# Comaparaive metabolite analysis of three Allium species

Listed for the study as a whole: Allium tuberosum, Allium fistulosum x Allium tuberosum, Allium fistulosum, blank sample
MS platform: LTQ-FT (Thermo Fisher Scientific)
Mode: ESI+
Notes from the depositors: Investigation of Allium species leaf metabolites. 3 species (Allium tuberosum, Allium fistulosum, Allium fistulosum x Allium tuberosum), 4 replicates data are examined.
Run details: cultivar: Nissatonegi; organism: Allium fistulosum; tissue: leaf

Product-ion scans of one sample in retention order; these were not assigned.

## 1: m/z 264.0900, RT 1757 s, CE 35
204.137 / 3, 217.977 / 8, 223.126 / 3, 235.878 / 7, 236.977 / 3, 246.252 / 12, 247.142 / 3, 248.957 / 100, 250.963 / 3, 255.066 / 3

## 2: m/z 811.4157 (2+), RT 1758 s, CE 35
308.251 / 2, 538.214 / 2, 666.054 / 12, 680.063 / 52, 681.097 / 7, 722.721 / 13, 723.672 / 3, 727.734 / 4, 728.558 / 2, 736.586 / 100, 737.518 / 23, 788.128 / 20, 789.037 / 4, 793.168 / 6, 794.029 / 4, 801.610 / 6, 994.588 / 5, 1065.466 / 8, 1066.479 / 4, 1164.588 / 14, 1165.527 / 9, 1166.644 / 3, 1221.599 / 6, 1222.526 / 4

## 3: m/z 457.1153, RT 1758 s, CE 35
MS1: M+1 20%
175.023 / 8, 200.913 / 3, 217.061 / 7, 219.063 / 4, 231.071 / 5, 234.957 / 2, 242.948 / 14, 261.031 / 49, 272.900 / 2, 276.958 / 6, 290.704 / 6, 303.018 / 4, 319.047 / 4, 320.892 / 100, 366.961 / 11, 371.012 / 7, 396.974 / 33, 412.321 / 8, 413.132 / 51

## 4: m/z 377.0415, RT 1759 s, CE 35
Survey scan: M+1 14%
307.957 / 33, 309.017 / 100

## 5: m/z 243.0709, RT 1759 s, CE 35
81.057 / 2, 185.051 / 3, 187.196 / 7, 197.123 / 7, 199.021 / 100, 200.820 / 4, 202.046 / 18, 214.786 / 7, 225.199 / 27, 225.998 / 3

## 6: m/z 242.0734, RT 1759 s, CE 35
88.072 / 18, 114.008 / 7, 118.990 / 8, 124.087 / 16, 137.899 / 8, 146.071 / 7, 155.965 / 11, 156.926 / 43, 158.077 / 13, 165.962 / 19, 169.035 / 22, 170.065 / 5, 176.135 / 20, 185.240 / 20, 186.050 / 21, 195.789 / 5, 198.012 / 40, 199.202 / 54, 199.976 / 31, 201.084 / 94, 204.021 / 62, 205.237 / 26, 206.009 / 100, 211.958 / 55, 213.127 / 19, 213.843 / 43, 216.880 / 35, 223.241 / 35, 224.208 / 86, 225.155 / 25, 227.275 / 28, 230.194 / 66

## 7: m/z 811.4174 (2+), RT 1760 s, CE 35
308.344 / 2, 456.217 / 2, 666.122 / 10, 680.128 / 47, 680.973 / 11, 722.637 / 13, 723.453 / 3, 727.771 / 4, 736.598 / 100, 737.465 / 26, 788.121 / 17, 789.028 / 6, 793.395 / 12, 794.429 / 3, 801.784 / 7, 994.602 / 4, 1065.506 / 7, 1066.507 / 5, 1164.537 / 16, 1165.553 / 11, 1166.505 / 3, 1221.551 / 5, 1222.551 / 6

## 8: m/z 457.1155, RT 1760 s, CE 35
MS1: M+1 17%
175.076 / 9, 200.993 / 2, 217.051 / 8, 219.006 / 4, 230.989 / 7, 234.985 / 2, 242.978 / 14, 260.911 / 59, 275.025 / 2, 276.831 / 5, 290.965 / 4, 302.996 / 4, 318.957 / 3, 320.804 / 100, 366.979 / 12, 371.111 / 7, 396.939 / 34, 413.017 / 52, 438.946 / 2

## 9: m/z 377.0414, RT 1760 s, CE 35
307.975 / 34, 309.031 / 100

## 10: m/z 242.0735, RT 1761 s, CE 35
83.008 / 6, 84.965 / 9, 129.048 / 2, 135.967 / 2, 146.161 / 3, 160.110 / 9, 168.017 / 10, 169.975 / 3, 171.153 / 10, 176.013 / 2, 184.150 / 24, 185.081 / 3, 186.164 / 7, 186.974 / 4, 196.033 / 10, 198.148 / 77, 199.141 / 24, 200.137 / 4, 200.962 / 37, 203.992 / 14, 206.155 / 51, 210.049 / 5, 214.252 / 12, 218.239 / 10, 224.050 / 100, 227.251 / 5, 233.077 / 7

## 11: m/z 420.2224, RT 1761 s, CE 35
127.057 / 4, 153.960 / 5, 172.143 / 3, 199.032 / 5, 231.249 / 3, 249.070 / 13, 255.105 / 6, 273.736 / 3, 275.288 / 9, 278.339 / 9, 283.964 / 46, 288.349 / 24, 332.318 / 6, 340.860 / 5, 348.978 / 3, 349.777 / 4, 359.780 / 3, 364.932 / 24, 366.818 / 5, 367.985 / 11, 370.933 / 6, 374.160 / 31, 378.307 / 3, 379.319 / 11, 382.449 / 35, 383.262 / 3, 384.208 / 5, 391.938 / 8, 396.328 / 63, 397.123 / 9, 398.129 / 19, 402.063 / 4, 403.892 / 30, 407.132 / 42, 408.382 / 100, 411.239 / 43

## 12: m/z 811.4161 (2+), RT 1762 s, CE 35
308.269 / 6, 439.196 / 2, 456.279 / 3, 538.233 / 2, 609.428 / 2, 666.091 / 22, 667.122 / 4, 671.135 / 3, 680.114 / 76, 680.997 / 18, 722.403 / 12, 723.086 / 13, 727.284 / 5, 728.066 / 7, 736.332 / 82, 737.076 / 100, 780.258 / 2, 787.872 / 16, 788.647 / 21, 789.498 / 2, 792.747 / 3, 793.587 / 13, 801.619 / 7, 994.472 / 7, 995.481 / 3, 1065.487 / 11, 1066.496 / 6, 1067.561 / 2, 1164.547 / 25, 1165.559 / 17, 1166.494 / 5, 1221.554 / 12, 1222.616 / 8, 1223.630 / 2

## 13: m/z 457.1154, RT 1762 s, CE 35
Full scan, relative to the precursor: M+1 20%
175.041 / 9, 200.964 / 2, 216.987 / 8, 219.064 / 5, 231.088 / 7, 234.939 / 3, 243.033 / 13, 246.933 / 2, 260.816 / 64, 272.941 / 2, 277.025 / 4, 290.804 / 7, 302.882 / 4, 318.960 / 3, 320.903 / 100, 366.998 / 16, 371.058 / 8, 396.927 / 39, 412.232 / 7, 413.076 / 59, 438.937 / 2

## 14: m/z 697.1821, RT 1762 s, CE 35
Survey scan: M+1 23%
232.208 / 10, 262.208 / 86, 289.188 / 20, 306.735 / 9, 328.152 / 10, 330.999 / 13, 358.402 / 12, 377.814 / 11, 409.419 / 20, 413.997 / 17, 448.257 / 8, 456.717 / 12, 467.315 / 54, 483.080 / 10, 491.266 / 9, 516.285 / 100, 517.139 / 10, 518.836 / 22, 533.832 / 9, 535.234 / 33, 540.701 / 11, 546.447 / 10, 551.332 / 11, 555.286 / 11, 562.376 / 14, 585.643 / 13, 602.901 / 12, 610.970 / 20, 629.133 / 10, 647.241 / 10, 651.044 / 31, 660.412 / 16, 664.974 / 32, 678.336 / 10, 679.324 / 84, 680.325 / 10

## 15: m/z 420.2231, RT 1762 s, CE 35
153.946 / 9, 198.814 / 10, 230.927 / 21, 233.098 / 4, 241.156 / 13, 248.985 / 48, 255.097 / 8, 255.993 / 3, 266.130 / 4, 284.016 / 100, 288.200 / 20, 304.261 / 4, 340.987 / 3, 351.818 / 4, 364.763 / 30, 366.955 / 4, 367.864 / 23, 374.113 / 32, 378.315 / 9, 379.222 / 5, 384.952 / 7, 389.199 / 3, 392.386 / 3, 396.179 / 55, 397.062 / 12, 397.753 / 16, 398.911 / 3, 399.667 / 3, 400.270 / 4, 402.094 / 15, 404.262 / 14, 405.203 / 3, 407.072 / 63, 408.128 / 88, 408.844 / 27, 410.907 / 28

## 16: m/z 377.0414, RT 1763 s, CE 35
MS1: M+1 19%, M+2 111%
307.983 / 30, 308.963 / 100

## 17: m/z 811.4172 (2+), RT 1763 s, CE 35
308.206 / 5, 456.208 / 3, 538.342 / 4, 555.305 / 3, 665.859 / 15, 666.588 / 13, 671.288 / 2, 679.853 / 47, 680.556 / 46, 681.519 / 6, 714.075 / 2, 722.661 / 23, 723.540 / 4, 727.736 / 7, 728.581 / 5, 736.342 / 100, 737.063 / 92, 738.026 / 6, 780.505 / 2, 787.918 / 18, 788.536 / 19, 793.223 / 12, 794.043 / 5, 801.733 / 9, 994.415 / 7, 995.635 / 3, 1065.496 / 11, 1066.544 / 8, 1067.471 / 3, 1164.564 / 31, 1165.556 / 16, 1166.629 / 6, 1221.565 / 13, 1222.604 / 8, 1223.629 / 2, 1358.564 / 2

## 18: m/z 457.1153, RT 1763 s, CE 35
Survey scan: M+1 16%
174.962 / 7, 217.079 / 8, 219.097 / 5, 231.045 / 8, 243.074 / 13, 260.849 / 57, 277.018 / 5, 290.708 / 5, 302.854 / 4, 318.856 / 2, 320.921 / 100, 338.217 / 2, 366.938 / 12, 371.150 / 7, 396.411 / 3, 397.059 / 30, 412.252 / 10, 413.052 / 49, 438.902 / 2

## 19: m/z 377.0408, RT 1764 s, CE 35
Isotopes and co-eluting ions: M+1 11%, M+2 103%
307.997 / 31, 308.980 / 100

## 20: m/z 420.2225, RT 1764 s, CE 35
154.089 / 6, 172.136 / 4, 231.026 / 9, 241.264 / 4, 249.134 / 24, 255.146 / 4, 269.773 / 3, 278.212 / 5, 279.017 / 11, 284.023 / 72, 312.892 / 3, 327.057 / 4, 335.731 / 4, 341.199 / 3, 351.982 / 6, 364.735 / 14, 365.374 / 7, 367.035 / 3, 368.023 / 12, 370.675 / 9, 374.117 / 41, 378.468 / 4, 379.214 / 7, 382.465 / 32, 385.038 / 3, 389.373 / 7, 392.196 / 8, 396.224 / 87, 397.259 / 24, 397.966 / 25, 403.298 / 4, 404.207 / 10, 405.001 / 4, 406.915 / 43, 408.233 / 100, 411.055 / 30

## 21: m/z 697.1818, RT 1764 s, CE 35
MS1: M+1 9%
254.254 / 6, 311.973 / 8, 352.218 / 7, 362.120 / 7, 380.698 / 13, 382.149 / 8, 433.921 / 10, 441.182 / 7, 447.015 / 14, 464.251 / 13, 467.128 / 27, 468.122 / 12, 475.161 / 9, 485.184 / 14, 494.915 / 18, 504.475 / 16, 516.464 / 100, 517.549 / 21, 522.232 / 8, 532.332 / 21, 534.477 / 24, 535.427 / 12, 536.346 / 9, 567.056 / 12, 592.949 / 9, 600.249 / 7, 632.229 / 8, 638.898 / 8, 646.857 / 25, 653.440 / 7, 658.434 / 8, 662.510 / 6, 664.085 / 27, 678.612 / 15, 679.421 / 20, 681.937 / 29

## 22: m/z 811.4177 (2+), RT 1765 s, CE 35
308.203 / 3, 456.198 / 2, 538.314 / 2, 665.901 / 9, 666.550 / 10, 679.826 / 26, 680.486 / 29, 681.489 / 2, 722.763 / 14, 727.647 / 4, 728.408 / 3, 736.595 / 100, 737.488 / 22, 788.194 / 17, 789.017 / 4, 793.703 / 8, 801.662 / 6, 994.428 / 4, 995.478 / 3, 1065.444 / 7, 1066.518 / 5, 1164.503 / 17, 1165.491 / 10, 1166.555 / 4, 1221.531 / 7, 1222.570 / 5

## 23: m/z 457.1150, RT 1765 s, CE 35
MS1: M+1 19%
174.967 / 9, 216.973 / 8, 219.053 / 3, 230.882 / 8, 234.994 / 2, 242.958 / 13, 260.876 / 59, 276.840 / 6, 290.830 / 5, 302.942 / 3, 318.906 / 3, 320.835 / 100, 338.778 / 2, 366.983 / 11, 371.037 / 9, 396.969 / 34, 412.236 / 9, 413.152 / 52, 438.988 / 3

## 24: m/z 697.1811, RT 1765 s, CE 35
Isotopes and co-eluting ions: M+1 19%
412.030 / 9, 412.690 / 13, 429.201 / 9, 457.439 / 16, 458.152 / 13, 466.933 / 57, 468.267 / 9, 484.203 / 9, 516.520 / 100, 518.421 / 14, 529.610 / 23, 534.466 / 9, 549.584 / 10, 551.372 / 12, 559.102 / 23, 561.046 / 10, 565.332 / 9, 567.455 / 15, 577.423 / 12, 584.897 / 9, 602.896 / 11, 604.328 / 9, 604.930 / 15, 611.040 / 17, 624.322 / 46, 636.868 / 18, 650.741 / 29, 651.515 / 21, 653.354 / 15, 660.881 / 32, 664.130 / 21, 667.830 / 19, 679.164 / 25, 680.268 / 28, 681.317 / 12, 682.069 / 14

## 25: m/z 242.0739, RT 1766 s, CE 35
72.910 / 3, 88.118 / 3, 99.959 / 3, 126.042 / 4, 139.068 / 5, 139.959 / 3, 168.003 / 21, 169.057 / 2, 170.142 / 9, 171.007 / 17, 176.047 / 11, 177.100 / 3, 197.835 / 37, 200.232 / 9, 201.097 / 62, 203.950 / 18, 206.225 / 3, 210.228 / 4, 214.055 / 10, 219.059 / 19, 224.058 / 100, 226.246 / 4

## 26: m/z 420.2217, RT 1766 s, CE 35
127.110 / 4, 231.066 / 13, 241.082 / 6, 245.056 / 5, 248.307 / 6, 249.063 / 32, 255.011 / 10, 278.191 / 5, 284.014 / 100, 288.135 / 13, 288.931 / 11, 335.135 / 4, 344.948 / 4, 349.274 / 4, 350.684 / 10, 352.057 / 4, 364.800 / 15, 368.165 / 10, 368.899 / 5, 374.119 / 42, 378.111 / 6, 379.074 / 8, 384.191 / 8, 385.240 / 7, 389.288 / 7, 392.160 / 5, 396.255 / 77, 397.244 / 24, 398.036 / 21, 402.068 / 6, 403.997 / 19, 406.223 / 7, 407.308 / 55, 408.326 / 83, 410.423 / 18, 411.210 / 40

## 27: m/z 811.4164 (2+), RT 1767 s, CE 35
308.228 / 3, 666.047 / 11, 667.007 / 2, 680.068 / 44, 681.019 / 9, 722.386 / 7, 723.068 / 6, 727.687 / 2, 728.470 / 2, 736.618 / 100, 737.559 / 17, 788.113 / 16, 789.117 / 4, 792.884 / 2, 793.496 / 5, 794.213 / 3, 801.671 / 5, 994.446 / 4, 1065.437 / 7, 1066.484 / 3, 1164.499 / 15, 1165.542 / 11, 1166.645 / 3, 1221.621 / 6, 1222.639 / 4

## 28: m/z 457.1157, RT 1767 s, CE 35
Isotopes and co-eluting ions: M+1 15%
175.064 / 10, 201.048 / 2, 216.966 / 6, 218.995 / 5, 231.020 / 7, 243.053 / 14, 260.963 / 72, 276.921 / 5, 290.787 / 6, 303.025 / 4, 318.946 / 4, 320.821 / 100, 338.774 / 3, 367.006 / 13, 371.172 / 9, 396.355 / 3, 397.002 / 40, 410.453 / 3, 412.199 / 10, 413.161 / 58, 439.002 / 5, 441.036 / 2

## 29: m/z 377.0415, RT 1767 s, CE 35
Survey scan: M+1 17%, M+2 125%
308.040 / 40, 308.974 / 100

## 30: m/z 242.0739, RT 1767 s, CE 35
88.059 / 13, 101.950 / 7, 155.066 / 9, 167.188 / 6, 171.138 / 3, 176.204 / 3, 185.223 / 29, 195.999 / 25, 198.067 / 7, 199.027 / 6, 201.126 / 8, 203.912 / 13, 211.084 / 2, 214.150 / 12, 214.882 / 4, 215.909 / 9, 218.866 / 21, 220.926 / 8, 222.070 / 3, 224.035 / 100, 225.110 / 9, 229.877 / 17, 232.783 / 12, 234.104 / 32

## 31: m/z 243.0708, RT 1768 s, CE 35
74.003 / 2, 93.120 / 7, 102.089 / 4, 116.988 / 3, 143.185 / 7, 147.077 / 4, 147.841 / 2, 148.886 / 3, 159.098 / 8, 165.136 / 3, 175.056 / 6, 177.157 / 7, 182.979 / 7, 185.179 / 13, 196.960 / 3, 199.079 / 100, 202.193 / 27, 206.978 / 6, 211.014 / 6, 213.232 / 8, 224.033 / 5, 225.082 / 70, 226.251 / 5, 235.210 / 15, 236.083 / 15

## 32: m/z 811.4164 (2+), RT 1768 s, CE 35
665.789 / 6, 666.481 / 6, 680.092 / 39, 681.005 / 9, 722.659 / 10, 727.973 / 3, 736.609 / 100, 737.461 / 15, 787.788 / 7, 788.515 / 10, 793.074 / 5, 794.074 / 5, 801.790 / 8, 994.388 / 2, 1065.472 / 6, 1066.499 / 6, 1164.552 / 13, 1165.568 / 9, 1166.507 / 3, 1221.541 / 6, 1222.614 / 4

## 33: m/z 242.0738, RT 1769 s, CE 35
75.088 / 3, 99.103 / 15, 111.039 / 4, 122.099 / 13, 129.124 / 10, 130.102 / 8, 144.179 / 7, 145.944 / 5, 154.066 / 5, 157.079 / 21, 158.970 / 14, 159.841 / 7, 167.164 / 20, 168.104 / 10, 169.168 / 2, 176.060 / 20, 181.231 / 28, 185.103 / 10, 186.085 / 38, 196.081 / 14, 197.167 / 5, 197.895 / 15, 199.086 / 7, 201.231 / 90, 203.950 / 24, 205.085 / 17, 206.089 / 84, 208.057 / 22, 211.098 / 18, 218.132 / 13, 219.054 / 12, 224.154 / 100

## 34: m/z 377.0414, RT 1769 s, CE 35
308.045 / 41, 308.948 / 100

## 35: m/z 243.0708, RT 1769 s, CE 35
77.050 / 3, 88.005 / 3, 95.014 / 7, 97.109 / 8, 98.074 / 2, 129.141 / 4, 129.964 / 2, 142.003 / 4, 147.091 / 15, 184.134 / 5, 185.041 / 14, 197.134 / 8, 199.026 / 82, 201.202 / 18, 201.945 / 71, 207.074 / 23, 209.236 / 3, 214.138 / 5, 215.117 / 46, 215.927 / 9, 220.070 / 8, 221.010 / 13, 223.035 / 4, 225.116 / 100, 227.065 / 25, 228.217 / 7, 229.206 / 18, 229.913 / 5, 234.098 / 14

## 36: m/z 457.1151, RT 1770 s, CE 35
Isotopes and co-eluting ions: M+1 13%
175.041 / 11, 200.983 / 2, 216.998 / 9, 219.022 / 4, 231.000 / 7, 234.971 / 2, 242.948 / 14, 259.031 / 3, 260.957 / 56, 267.158 / 3, 276.951 / 7, 290.819 / 5, 301.939 / 3, 302.882 / 8, 318.998 / 3, 320.872 / 100, 366.918 / 14, 371.157 / 10, 396.481 / 8, 397.084 / 28, 410.915 / 9, 412.469 / 9, 413.128 / 53, 438.146 / 3, 439.046 / 9, 441.050 / 10, 441.871 / 4

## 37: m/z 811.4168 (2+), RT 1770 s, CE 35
665.808 / 7, 666.503 / 8, 680.081 / 51, 681.162 / 8, 722.669 / 12, 723.646 / 3, 727.801 / 7, 736.557 / 100, 737.479 / 16, 780.147 / 3, 787.881 / 11, 788.735 / 9, 793.642 / 10, 794.602 / 2, 801.783 / 5, 994.526 / 4, 1065.512 / 7, 1066.540 / 5, 1164.580 / 16, 1165.598 / 10, 1166.631 / 4, 1221.528 / 7, 1222.621 / 5

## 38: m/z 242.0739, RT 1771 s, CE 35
95.120 / 8, 97.093 / 3, 100.044 / 4, 121.140 / 8, 124.882 / 2, 127.126 / 3, 129.063 / 7, 135.052 / 3, 139.083 / 14, 157.011 / 34, 163.893 / 12, 168.181 / 12, 170.033 / 19, 172.989 / 9, 177.041 / 17, 184.113 / 5, 197.066 / 8, 198.016 / 18, 199.231 / 28, 199.913 / 8, 201.001 / 100, 204.057 / 45, 206.242 / 16, 210.211 / 4, 212.154 / 10, 214.111 / 40, 220.824 / 12, 222.916 / 22, 224.033 / 35, 225.152 / 35, 230.275 / 9, 233.108 / 35

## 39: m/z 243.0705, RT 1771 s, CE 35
102.111 / 8, 122.087 / 2, 142.913 / 4, 159.125 / 2, 171.173 / 2, 172.070 / 2, 173.000 / 5, 177.159 / 7, 178.120 / 2, 183.235 / 5, 194.932 / 2, 197.159 / 13, 197.887 / 5, 199.022 / 45, 201.220 / 13, 202.025 / 40, 208.110 / 3, 209.994 / 3, 211.258 / 4, 212.086 / 9, 213.007 / 28, 215.202 / 4, 222.230 / 8, 222.974 / 15, 225.148 / 100, 229.787 / 7, 230.957 / 4, 234.779 / 30, 235.784 / 32, 236.782 / 10

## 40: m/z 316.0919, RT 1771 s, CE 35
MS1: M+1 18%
114.075 / 4, 215.064 / 2, 261.021 / 7, 270.161 / 100, 273.114 / 3, 274.113 / 2, 275.063 / 12, 287.975 / 14, 297.165 / 6, 298.154 / 7, 301.947 / 2
